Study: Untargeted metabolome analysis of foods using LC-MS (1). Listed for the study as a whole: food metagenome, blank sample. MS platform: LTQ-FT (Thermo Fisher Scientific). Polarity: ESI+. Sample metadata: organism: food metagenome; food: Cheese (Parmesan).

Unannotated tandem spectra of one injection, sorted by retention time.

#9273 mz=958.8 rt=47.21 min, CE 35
#M/Z,Abund
679.4,26
746.4,42
800.5,29
830.0,39
836.0,49
838.0,92
846.1,37
847.8,59
848.8,52
849.9,31
852.0,27
856.2,43
889.9,40
901.5,52
907.8,100
912.0,27
912.8,33
914.6,28
918.6,49
919.2,27
920.3,32
924.2,32
929.1,25
932.6,32
936.6,85
939.3,53
940.9,48
941.5,33

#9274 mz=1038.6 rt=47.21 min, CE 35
#M/Z,Abund
355.2,10
574.1,13
585.8,8
614.8,19
636.9,10
734.3,18
742.4,11
786.4,8
796.1,24
861.4,34
863.6,9
894.1,10
899.0,7
917.7,12
926.3,12
932.3,47
937.9,13
941.7,10
959.9,77
1000.7,11
1002.4,10
1004.8,31
1009.6,18
1010.7,15
1015.8,100
1016.8,22
1020.5,15
1021.1,36

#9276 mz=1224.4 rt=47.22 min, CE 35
#M/Z,Abund
518.4,15
613.3,12
674.6,14
828.6,11
856.7,16
867.4,19
882.6,13
894.3,8
913.4,15
956.9,11
975.2,38
975.9,15
976.6,8
978.0,9
1035.7,20
1078.9,35
1096.0,13
1108.0,9
1143.4,8
1150.2,9
1150.8,20
1151.9,19
1152.9,28
1162.5,32
1163.5,11
1166.9,37
1184.5,100
1205.8,38

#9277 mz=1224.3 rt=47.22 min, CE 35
#M/Z,Abund
460.2,15
585.0,27
762.8,27
803.2,17
815.7,12
816.5,46
828.6,14
837.7,42
877.8,17
880.3,12
951.3,41
962.7,25
979.5,22
1002.6,53
1067.0,46
1180.6,10
1187.0,15
1191.5,90
1194.0,33
1196.8,32
1199.3,100
1206.3,50
1207.0,18

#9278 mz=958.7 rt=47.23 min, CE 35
#M/Z,Abund
470.3,7
599.4,6
617.4,8
633.7,11
660.4,9
681.6,16
719.5,6
722.8,11
748.8,8
811.1,9
819.7,30
850.3,36
864.5,13
869.5,13
872.5,12
900.7,9
906.2,19
914.1,30
920.4,9
921.9,7
929.8,59
934.4,42
937.0,35
939.5,100
940.4,58
941.2,8
945.4,13
946.4,14

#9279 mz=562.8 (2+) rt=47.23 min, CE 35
#M/Z,Abund
171.1,1
199.1,7
245.2,9
253.1,6
298.1,19
299.1,1
373.3,4
486.3,5
639.4,8
752.6,5
753.5,1
827.5,100
828.5,17
880.5,37
881.7,6
926.4,2

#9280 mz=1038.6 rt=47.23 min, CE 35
#M/Z,Abund
441.4,15
515.5,15
588.1,16
626.7,25
636.9,44
665.8,19
670.4,40
671.7,15
709.6,26
710.7,39
718.4,23
722.8,18
723.9,12
821.6,34
901.7,16
903.2,18
905.1,19
905.7,25
933.5,14
936.9,17
959.9,30
965.0,50
980.0,100
983.6,16
1009.8,52
1010.7,29
1012.2,14
1018.8,32

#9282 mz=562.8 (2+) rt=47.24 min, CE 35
#M/Z,Abund
199.1,8
245.2,10
253.1,8
298.2,23
373.3,2
486.4,4
639.5,9
640.6,1
752.5,6
827.5,100
828.6,19
880.5,39
881.6,8
926.5,2

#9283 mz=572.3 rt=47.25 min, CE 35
#M/Z,Abund
197.0,3
217.2,4
245.1,10
279.2,1
294.1,3
358.2,1
376.3,42
413.4,4
441.4,25
473.4,100
526.5,1
554.4,20

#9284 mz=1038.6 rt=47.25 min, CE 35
#M/Z,Abund
323.1,7
437.6,17
504.5,7
614.6,11
804.7,9
819.7,18
822.4,8
836.8,49
841.7,12
843.7,11
891.7,19
924.8,22
928.1,100
969.4,11
995.0,44
1002.7,25
1009.7,68
1010.9,21
1024.2,31

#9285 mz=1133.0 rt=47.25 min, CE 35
#M/Z,Abund
409.1,21
508.3,17
625.5,26
664.9,12
669.1,36
690.6,13
693.7,14
706.4,15
758.5,5
829.2,48
830.0,47
845.9,13
866.9,62
898.9,9
934.2,47
977.9,11
978.9,15
993.9,51
1011.6,45
1020.4,5
1056.3,18
1072.8,64
1074.7,44
1075.8,8
1089.3,76
1100.4,100
1106.0,26

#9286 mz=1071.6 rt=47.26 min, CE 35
#M/Z,Abund
1015.6,51
1042.3,100
1043.3,55
1053.2,26
1055.3,36
1056.6,31
